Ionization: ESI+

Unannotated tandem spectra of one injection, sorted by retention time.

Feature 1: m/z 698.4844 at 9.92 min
81.027 | 11,
117.088 | 19,
157.103 | 20,
176.141 | 10,
204.160 | 10,
214.134 | 10,
217.091 | 10,
221.078 | 10,
227.813 | 13,
244.169 | 10,
247.158 | 11,
272.177 | 17,
313.224 | 10,
437.284 | 13,
515.343 | 14,
622.872 | 10,
631.907 | 12,
646.181 | 12,
696.134 | 100,
696.461 | 99,
696.604 | 11,
696.802 | 52

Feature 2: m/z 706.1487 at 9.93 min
115.077 | 9,
157.100 | 6,
186.131 | 8,
206.140 | 8,
271.146 | 8,
305.193 | 6,
306.213 | 6,
324.892 | 6,
420.266 | 5,
440.939 | 6,
560.633 | 6,
563.376 | 8,
590.328 | 6,
657.227 | 6,
690.398 | 6,
702.472 | 10,
703.020 | 6,
703.421 | 6,
703.484 | 6,
703.977 | 7,
704.493 | 7,
706.150 | 100

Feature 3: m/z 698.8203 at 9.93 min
123.036 | 11,
181.097 | 10,
190.905 | 19,
195.105 | 14,
207.142 | 13,
227.806 | 12,
247.148 | 12,
273.176 | 10,
279.155 | 10,
281.185 | 11,
302.200 | 10,
327.167 | 11,
329.197 | 12,
445.275 | 15,
524.353 | 11,
601.393 | 11,
683.203 | 13,
696.134 | 47,
696.240 | 20,
696.478 | 74,
696.797 | 100,
697.144 | 44

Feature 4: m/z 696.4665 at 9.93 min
156.097 | 18,
159.138 | 40,
162.021 | 23,
173.118 | 18,
247.054 | 22,
247.153 | 36,
260.882 | 20,
273.185 | 28,
301.700 | 18,
342.225 | 23,
407.787 | 18,
431.294 | 18,
474.286 | 22,
554.885 | 22,
557.247 | 20,
563.252 | 20,
614.759 | 27,
620.416 | 20,
670.428 | 20,
679.467 | 25,
693.929 | 20,
696.461 | 100

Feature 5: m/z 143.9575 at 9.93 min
85.041 | 4,
121.964 | 100,
131.960 | 46

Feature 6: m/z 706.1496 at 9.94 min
99.077 | 5,
173.061 | 5,
185.120 | 8,
186.113 | 5,
186.131 | 7,
244.169 | 9,
253.144 | 5,
258.168 | 5,
291.200 | 7,
305.200 | 5,
409.276 | 5,
505.353 | 6,
553.364 | 6,
636.916 | 5,
677.471 | 5,
690.431 | 5,
703.017 | 5,
703.439 | 6,
704.184 | 5,
704.446 | 7,
704.497 | 7,
706.146 | 100

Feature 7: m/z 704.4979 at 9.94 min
101.094 | 26,
117.088 | 29,
157.101 | 22,
185.986 | 24,
190.909 | 24,
203.054 | 66,
269.128 | 26,
285.851 | 29,
339.256 | 26,
491.882 | 31,
537.266 | 22,
615.445 | 32,
681.678 | 35,
683.511 | 33,
690.621 | 27,
691.408 | 31,
701.292 | 23,
701.391 | 34,
701.551 | 22,
702.124 | 23,
702.457 | 53,
704.504 | 100

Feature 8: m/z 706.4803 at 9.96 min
115.076 | 4,
185.116 | 3,
244.167 | 4,
247.832 | 3,
267.174 | 6,
280.264 | 3,
348.703 | 3,
372.991 | 3,
385.032 | 3,
389.250 | 5,
400.270 | 4,
467.294 | 3,
560.630 | 3,
613.417 | 3,
687.152 | 3,
689.909 | 3,
699.914 | 3,
703.347 | 3,
703.476 | 3,
704.462 | 5,
704.831 | 4,
706.485 | 100

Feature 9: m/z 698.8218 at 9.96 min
99.077 | 12,
101.094 | 11,
137.055 | 19,
175.143 | 14,
185.118 | 22,
248.162 | 22,
253.148 | 15,
267.175 | 11,
287.189 | 11,
311.184 | 12,
318.317 | 11,
360.245 | 17,
445.290 | 12,
537.351 | 11,
641.961 | 11,
670.453 | 14,
680.794 | 16,
694.982 | 15,
696.128 | 83,
696.470 | 100,
696.798 | 57,
697.152 | 37

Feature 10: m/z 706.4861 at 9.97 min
116.075 | 3,
117.087 | 8,
125.099 | 4,
179.064 | 3,
197.078 | 3,
229.210 | 3,
238.818 | 3,
247.831 | 4,
273.190 | 9,
305.869 | 3,
310.291 | 4,
546.849 | 3,
553.349 | 4,
554.374 | 3,
621.417 | 3,
663.701 | 3,
703.293 | 5,
703.488 | 6,
704.156 | 4,
704.492 | 5,
704.842 | 5,
706.484 | 100

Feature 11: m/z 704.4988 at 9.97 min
123.039 | 65,
158.122 | 51,
175.136 | 84,
195.156 | 76,
215.143 | 51,
234.171 | 55,
243.967 | 65,
245.731 | 51,
255.161 | 55,
273.186 | 80,
285.851 | 55,
331.210 | 67,
341.835 | 49,
344.219 | 51,
570.834 | 51,
640.372 | 71,
686.603 | 53,
690.752 | 76,
700.706 | 67,
701.474 | 100,
702.246 | 75,
702.604 | 59

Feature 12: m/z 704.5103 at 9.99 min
117.087 | 57,
215.143 | 76,
244.256 | 80,
249.999 | 57,
267.179 | 87,
270.166 | 61,
274.086 | 54,
331.230 | 76,
347.224 | 61,
371.167 | 57,
371.241 | 57,
397.164 | 61,
447.302 | 61,
580.685 | 61,
670.443 | 78,
698.458 | 65,
701.145 | 83,
701.338 | 70,
701.409 | 63,
701.490 | 100,
702.114 | 61,
702.977 | 59

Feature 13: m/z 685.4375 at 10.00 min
117.085 | 2,
123.986 | 3,
139.073 | 2,
149.022 | 2,
166.125 | 2,
169.193 | 2,
177.102 | 3,
204.150 | 2,
294.191 | 3,
333.849 | 3,
334.974 | 2,
416.793 | 2,
483.354 | 2,
496.835 | 2,
518.378 | 4,
556.038 | 2,
621.322 | 2,
665.458 | 2,
681.807 | 2,
681.977 | 3,
683.465 | 2,
685.438 | 100

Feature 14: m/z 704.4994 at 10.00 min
80.946 | 44,
155.073 | 48,
183.104 | 40,
188.986 | 48,
206.892 | 48,
230.115 | 35,
248.156 | 49,
283.251 | 34,
313.207 | 38,
317.061 | 34,
325.218 | 65,
332.201 | 36,
367.190 | 36,
466.796 | 36,
497.218 | 39,
505.328 | 39,
663.143 | 34,
667.800 | 36,
690.126 | 44,
699.171 | 100,
699.980 | 47,
702.547 | 45

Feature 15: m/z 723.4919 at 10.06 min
495.268 | 8,
551.327 | 10,
607.392 | 5,
663.455 | 14,
664.453 | 5,
685.437 | 100,
686.441 | 34

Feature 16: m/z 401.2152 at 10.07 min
115.964 | 19,
117.958 | 14,
119.957 | 12,
278.084 | 12,
345.695 | 9,
352.679 | 100,
353.181 | 48,
353.676 | 39,
354.178 | 9,
360.188 | 10,
368.002 | 20,
369.000 | 12,
369.989 | 8,
378.003 | 18,
380.701 | 14,
387.004 | 10,
389.000 | 11,
389.704 | 22,
390.210 | 14,
393.973 | 12,
395.976 | 10,
399.307 | 88

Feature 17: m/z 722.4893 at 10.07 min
495.263 | 12,
551.328 | 10,
607.394 | 8,
663.455 | 23,
664.453 | 12,
685.436 | 100,
686.440 | 33

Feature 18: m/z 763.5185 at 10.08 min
101.068 | 100,
102.076 | 11,
135.930 | 4,
166.124 | 5,
293.082 | 4,
363.910 | 5,
515.338 | 5,
548.800 | 4,
705.477 | 4,
706.145 | 8,
706.488 | 12,
706.816 | 13,
707.159 | 8,
738.512 | 6,
759.992 | 6,
760.496 | 9,
760.806 | 6,
761.018 | 5,
761.524 | 10

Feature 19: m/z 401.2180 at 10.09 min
115.962 | 16,
117.955 | 8,
158.962 | 5,
278.090 | 5,
331.960 | 7,
338.990 | 6,
344.666 | 5,
352.677 | 25,
353.678 | 8,
353.946 | 5,
354.174 | 7,
357.989 | 19,
360.680 | 6,
367.996 | 11,
373.961 | 5,
377.005 | 8,
378.002 | 24,
379.002 | 9,
380.685 | 6,
384.371 | 5,
389.709 | 9,
399.308 | 100

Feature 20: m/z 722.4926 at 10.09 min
439.210 | 7,
440.209 | 5,
495.268 | 5,
496.277 | 4,
551.325 | 10,
607.428 | 5,
608.386 | 5,
663.454 | 15,
664.449 | 7,
685.333 | 5,
685.435 | 100,
686.438 | 27

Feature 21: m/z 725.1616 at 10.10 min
663.445 | 12,
685.437 | 100,
686.440 | 32,
687.438 | 10,
725.156 | 14

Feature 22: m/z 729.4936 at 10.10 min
685.436 | 100,
686.444 | 53,
687.446 | 16,
725.826 | 8,
726.175 | 11,
729.493 | 8

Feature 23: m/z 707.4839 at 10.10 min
87.041 | 13,
99.079 | 12,
159.144 | 12,
185.079 | 10,
200.120 | 10,
216.800 | 10,
235.158 | 10,
247.832 | 9,
249.067 | 9,
309.276 | 13,
326.224 | 10,
358.214 | 10,
359.034 | 11,
409.775 | 9,
467.291 | 10,
664.456 | 13,
670.442 | 10,
690.463 | 10,
699.195 | 16,
703.485 | 16,
705.445 | 14,
707.481 | 100

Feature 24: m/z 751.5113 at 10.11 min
86.093 | 10,
87.052 | 24,
166.122 | 12,
169.041 | 11,
191.072 | 9,
214.136 | 11,
311.111 | 11,
312.158 | 9,
407.976 | 10,
445.812 | 10,
503.310 | 10,
639.062 | 12,
692.486 | 20,
719.826 | 11,
733.234 | 11,
747.325 | 13,
747.539 | 11,
748.195 | 18,
749.264 | 11,
749.522 | 24,
749.845 | 29,
751.508 | 100

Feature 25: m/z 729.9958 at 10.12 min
80.947 | 7,
101.061 | 6,
133.973 | 6,
149.196 | 5,
197.065 | 5,
228.117 | 6,
242.140 | 5,
253.107 | 5,
295.180 | 6,
432.192 | 6,
433.011 | 5,
463.316 | 6,
580.336 | 5,
685.433 | 100,
686.442 | 73,
687.446 | 34,
706.146 | 14,
725.838 | 10,
726.073 | 6,
726.156 | 7,
726.798 | 6,
730.001 | 51

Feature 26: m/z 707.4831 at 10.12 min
99.079 | 10,
113.095 | 10,
175.132 | 11,
185.115 | 13,
197.115 | 14,
244.177 | 18,
248.148 | 14,
272.179 | 11,
305.872 | 10,
309.277 | 12,
355.256 | 12,
408.801 | 10,
505.336 | 13,
525.848 | 11,
563.315 | 10,
584.345 | 10,
636.462 | 15,
655.370 | 11,
704.177 | 16,
704.482 | 17,
705.487 | 26,
707.486 | 100

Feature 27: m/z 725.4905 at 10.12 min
101.094 | 6,
175.132 | 8,
206.144 | 7,
233.106 | 6,
241.074 | 7,
343.902 | 8,
355.131 | 6,
365.170 | 6,
525.387 | 7,
604.400 | 6,
607.379 | 8,
640.892 | 6,
663.446 | 14,
664.447 | 6,
685.437 | 100,
686.443 | 44,
687.427 | 15,
721.337 | 6,
723.175 | 19,
723.499 | 6,
723.541 | 6,
725.490 | 33

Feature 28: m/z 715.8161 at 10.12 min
99.079 | 19,
102.125 | 22,
179.059 | 24,
185.112 | 20,
187.092 | 22,
211.098 | 20,
228.148 | 32,
255.146 | 36,
291.215 | 25,
315.200 | 25,
402.060 | 26,
415.000 | 27,
484.962 | 20,
495.282 | 20,
620.866 | 28,
639.424 | 28,
689.479 | 22,
700.411 | 20,
712.156 | 23,
713.521 | 33,
714.131 | 22,
715.816 | 100

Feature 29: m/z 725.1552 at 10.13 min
185.115 | 5,
227.053 | 6,
261.977 | 5,
331.223 | 6,
335.221 | 5,
336.212 | 5,
343.896 | 6,
409.968 | 5,
467.315 | 5,
495.270 | 5,
551.341 | 8,
607.392 | 6,
663.466 | 12,
685.434 | 100,
686.444 | 28,
686.497 | 5,
720.567 | 6,
721.481 | 6,
722.512 | 8,
723.327 | 5,
723.484 | 11,
725.158 | 38

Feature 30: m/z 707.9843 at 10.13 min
117.091 | 5,
175.128 | 4,
621.424 | 4,
682.051 | 4,
705.477 | 6,
706.150 | 51,
706.483 | 100,
707.988 | 23

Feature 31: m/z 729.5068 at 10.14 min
173.079 | 7,
179.106 | 7,
210.889 | 7,
247.833 | 7,
271.831 | 7,
281.182 | 9,
363.140 | 8,
387.068 | 11,
685.439 | 100,
686.439 | 53,
687.441 | 23,
688.448 | 10,
694.472 | 8,
707.487 | 9,
725.495 | 44,
725.833 | 96,
726.167 | 57,
726.323 | 8,
726.497 | 10,
726.567 | 8,
726.705 | 9,
727.492 | 15

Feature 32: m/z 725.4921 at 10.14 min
83.084 | 8,
115.068 | 10,
257.161 | 9,
263.086 | 10,
286.194 | 10,
305.870 | 8,
495.267 | 14,
548.236 | 9,
566.837 | 9,
621.643 | 11,
664.463 | 17,
665.493 | 9,
685.361 | 9,
685.436 | 100,
686.436 | 89,
687.433 | 17,
695.480 | 10,
700.799 | 10,
706.818 | 17,
723.164 | 15,
723.512 | 10,
725.494 | 97

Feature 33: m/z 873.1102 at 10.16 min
158.982 | 11,
301.214 | 17,
307.257 | 11,
346.883 | 11,
378.242 | 11,
403.223 | 12,
547.849 | 11,
564.898 | 12,
685.472 | 14,
738.146 | 15,
745.906 | 15,
851.527 | 11,
855.344 | 11,
868.621 | 12,
869.088 | 14,
869.589 | 11,
870.083 | 15,
870.159 | 19,
870.542 | 11,
870.649 | 15,
871.054 | 18,
873.122 | 100

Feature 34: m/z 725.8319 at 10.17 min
176.024 | 7,
243.037 | 6,
244.991 | 8,
266.832 | 8,
271.151 | 7,
273.184 | 7,
277.107 | 6,
363.926 | 8,
448.300 | 8,
503.324 | 7,
525.356 | 13,
662.298 | 7,
685.430 | 59,
686.444 | 27,
686.536 | 6,
687.442 | 8,
687.776 | 6,
694.526 | 6,
723.289 | 7,
723.852 | 12,
724.014 | 11,
725.833 | 100

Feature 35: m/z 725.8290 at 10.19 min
159.137 | 5,
206.139 | 5,
244.175 | 8,
247.830 | 8,
311.154 | 8,
330.217 | 6,
363.937 | 11,
429.274 | 9,
442.253 | 6,
663.449 | 7,
685.433 | 55,
686.069 | 5,
686.440 | 21,
687.445 | 7,
719.555 | 5,
720.918 | 6,
721.229 | 6,
722.487 | 7,
723.425 | 5,
723.515 | 6,
723.834 | 7,
725.829 | 100

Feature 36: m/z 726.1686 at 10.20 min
214.136 | 6,
267.177 | 14,
273.099 | 6,
286.866 | 10,
287.184 | 15,
368.253 | 6,
369.186 | 7,
387.027 | 8,
438.291 | 8,
612.920 | 11,
663.451 | 12,
685.023 | 7,
685.440 | 56,
685.990 | 7,
686.441 | 30,
687.440 | 8,
722.510 | 7,
723.300 | 9,
723.495 | 6,
723.845 | 10,
724.157 | 6,
726.161 | 100

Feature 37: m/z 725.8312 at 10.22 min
194.033 | 4,
247.832 | 5,
256.816 | 4,
332.230 | 5,
342.218 | 6,
349.184 | 4,
363.912 | 4,
423.799 | 4,
447.302 | 5,
453.209 | 5,
480.225 | 6,
503.309 | 8,
543.340 | 4,
561.361 | 4,
583.391 | 4,
663.455 | 5,
685.433 | 44,
686.441 | 23,
709.971 | 7,
723.844 | 13,
724.181 | 10,
725.833 | 100

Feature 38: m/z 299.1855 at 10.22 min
125.963 | 5,
131.010 | 6,
170.978 | 6,
190.994 | 9,
215.103 | 5,
253.146 | 7,
253.180 | 5,
257.069 | 5,
282.157 | 5,
284.161 | 6,
297.236 | 10,
299.184 | 100

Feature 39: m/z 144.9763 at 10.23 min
121.964 | 100,
123.962 | 8,
131.960 | 37

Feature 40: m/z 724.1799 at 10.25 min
244.167 | 14,
249.144 | 14,
257.851 | 18,
272.170 | 14,
273.190 | 14,
283.109 | 14,
283.149 | 14,
291.854 | 18,
325.196 | 17,
333.187 | 17,
380.242 | 18,
381.016 | 14,
439.294 | 16,
505.219 | 14,
636.334 | 14,
642.522 | 16,
685.434 | 100,
686.434 | 24,
695.714 | 14,
698.133 | 25,
721.475 | 25,
722.000 | 16

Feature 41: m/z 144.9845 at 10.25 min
103.955 | 5,
121.965 | 100,
131.961 | 43,
133.957 | 6

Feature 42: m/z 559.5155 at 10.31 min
124.093 | 6,
182.086 | 5,
207.022 | 6,
217.049 | 6,
245.899 | 5,
255.112 | 8,
257.004 | 5,
269.136 | 5,
308.886 | 7,
357.252 | 5,
371.154 | 5,
384.885 | 5,
390.184 | 5,
401.190 | 6,
423.212 | 7,
479.202 | 5,
545.381 | 6,
556.465 | 6,
557.226 | 5,
557.264 | 5,
557.559 | 10,
559.519 | 100

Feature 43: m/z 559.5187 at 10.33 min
103.007 | 2,
181.086 | 2,
189.002 | 2,
245.140 | 2,
265.156 | 3,
281.302 | 3,
283.120 | 3,
299.156 | 2,
326.113 | 2,
372.907 | 2,
419.246 | 2,
421.296 | 2,
431.107 | 2,
439.197 | 2,
498.997 | 3,
519.427 | 2,
532.333 | 3,
554.764 | 2,
556.355 | 2,
557.301 | 3,
557.377 | 3,
559.520 | 100

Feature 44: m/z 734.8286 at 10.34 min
82.946 | 13,
87.050 | 11,
156.099 | 15,
179.101 | 9,
204.166 | 12,
244.164 | 10,
247.156 | 11,
286.869 | 15,
407.755 | 16,
417.240 | 9,
481.352 | 9,
506.966 | 9,
547.367 | 11,
554.322 | 11,
559.541 | 11,
583.399 | 15,
719.827 | 15,
731.179 | 13,
731.534 | 11,
733.063 | 13,
733.165 | 16,
734.824 | 100

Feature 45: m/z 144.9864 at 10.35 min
121.965 | 100,
123.961 | 7,
131.959 | 43

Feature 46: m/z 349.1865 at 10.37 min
130.996 | 7,
181.080 | 4,
227.041 | 6,
231.090 | 9,
255.138 | 5,
262.999 | 8,
264.029 | 8,
267.186 | 6,
303.972 | 5,
307.961 | 7,
320.919 | 5,
323.971 | 7,
333.153 | 6,
333.201 | 6,
347.170 | 12,
347.224 | 11,
349.183 | 100

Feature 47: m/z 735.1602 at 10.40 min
191.031 | 15,
227.810 | 32,
245.105 | 15,
306.208 | 24,
340.153 | 12,
379.237 | 13,
407.744 | 13,
431.126 | 13,
437.278 | 13,
486.831 | 16,
505.339 | 12,
553.372 | 17,
553.867 | 12,
559.510 | 13,
602.910 | 17,
680.798 | 12,
731.487 | 13,
732.444 | 15,
732.489 | 18,
732.770 | 16,
733.259 | 12,
735.164 | 100

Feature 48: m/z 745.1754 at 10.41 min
215.145 | 9,
217.103 | 9,
247.124 | 8,
267.171 | 11,
269.229 | 8,
286.853 | 12,
305.199 | 9,
316.716 | 7,
329.013 | 10,
387.228 | 10,
516.330 | 8,
526.333 | 8,
547.365 | 8,
707.001 | 8,
712.494 | 9,
725.492 | 9,
741.503 | 15,
741.870 | 8,
742.528 | 12,
743.188 | 14,
743.505 | 9,
745.173 | 100

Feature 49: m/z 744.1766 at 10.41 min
81.029 | 8,
208.794 | 6,
241.068 | 6,
266.831 | 10,
311.151 | 6,
324.883 | 8,
348.144 | 6,
372.238 | 8,
409.212 | 7,
475.902 | 6,
504.334 | 6,
532.693 | 6,
584.060 | 6,
681.671 | 6,
700.510 | 6,
712.936 | 6,
719.437 | 13,
725.493 | 6,
736.531 | 6,
741.718 | 7,
741.785 | 6,
744.174 | 100

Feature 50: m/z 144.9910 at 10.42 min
121.964 | 100,
123.965 | 4,
131.960 | 65

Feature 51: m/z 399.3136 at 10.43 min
91.942 | 9,
115.967 | 16,
117.959 | 13,
118.968 | 8,
119.954 | 11,
124.047 | 9,
137.057 | 13,
147.954 | 12,
151.979 | 9,
186.967 | 16,
231.059 | 9,
232.990 | 8,
262.033 | 9,
347.994 | 10,
350.980 | 8,
355.010 | 12,
355.955 | 12,
357.994 | 22,
378.011 | 23,
397.189 | 15,
397.332 | 17,
399.308 | 100

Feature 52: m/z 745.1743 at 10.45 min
99.085 | 6,
108.086 | 8,
117.093 | 11,
128.114 | 6,
244.178 | 6,
247.832 | 8,
248.162 | 7,
339.046 | 8,
467.303 | 7,
554.374 | 7,
615.421 | 7,
625.272 | 8,
625.959 | 6,
665.468 | 6,
679.454 | 8,
704.311 | 7,
739.881 | 8,
740.216 | 9,
742.520 | 15,
743.144 | 7,
743.490 | 10,
745.183 | 100

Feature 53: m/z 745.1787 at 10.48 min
101.097 | 4,
164.092 | 4,
186.123 | 6,
251.160 | 4,
269.138 | 5,
307.915 | 4,
322.216 | 4,
325.216 | 4,
392.873 | 3,
416.260 | 4,
447.291 | 4,
453.267 | 4,
465.944 | 3,
588.398 | 4,
694.110 | 5,
722.719 | 4,
728.836 | 4,
742.220 | 4,
743.207 | 4,
743.444 | 5,
743.513 | 7,
745.177 | 100

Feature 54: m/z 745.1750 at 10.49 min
101.095 | 5,
137.055 | 6,
199.136 | 5,
206.140 | 5,
215.141 | 5,
244.169 | 5,
264.176 | 6,
297.126 | 5,
305.869 | 8,
546.374 | 5,
578.024 | 6,
641.453 | 6,
707.069 | 6,
725.826 | 5,
735.100 | 5,
737.514 | 6,
738.477 | 6,
740.651 | 5,
742.232 | 5,
743.199 | 7,
743.520 | 25,
745.180 | 100

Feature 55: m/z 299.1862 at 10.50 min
87.043 | 7,
109.063 | 6,
119.084 | 7,
129.992 | 8,
132.989 | 6,
133.986 | 5,
188.857 | 6,
217.078 | 7,
231.033 | 6,
237.112 | 10,
253.174 | 5,
255.157 | 5,
279.969 | 5,
283.171 | 5,
297.197 | 15,
297.233 | 6,
299.184 | 100

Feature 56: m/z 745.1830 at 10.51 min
186.117 | 5,
233.170 | 9,
244.163 | 7,
252.816 | 4,
287.218 | 8,
429.791 | 4,
516.841 | 4,
561.361 | 5,
571.058 | 5,
597.895 | 4,
619.380 | 4,
629.690 | 4,
641.457 | 6,
719.166 | 5,
739.114 | 4,
740.321 | 5,
741.188 | 4,
742.297 | 4,
743.191 | 7,
743.367 | 8,
743.520 | 5,
745.181 | 100
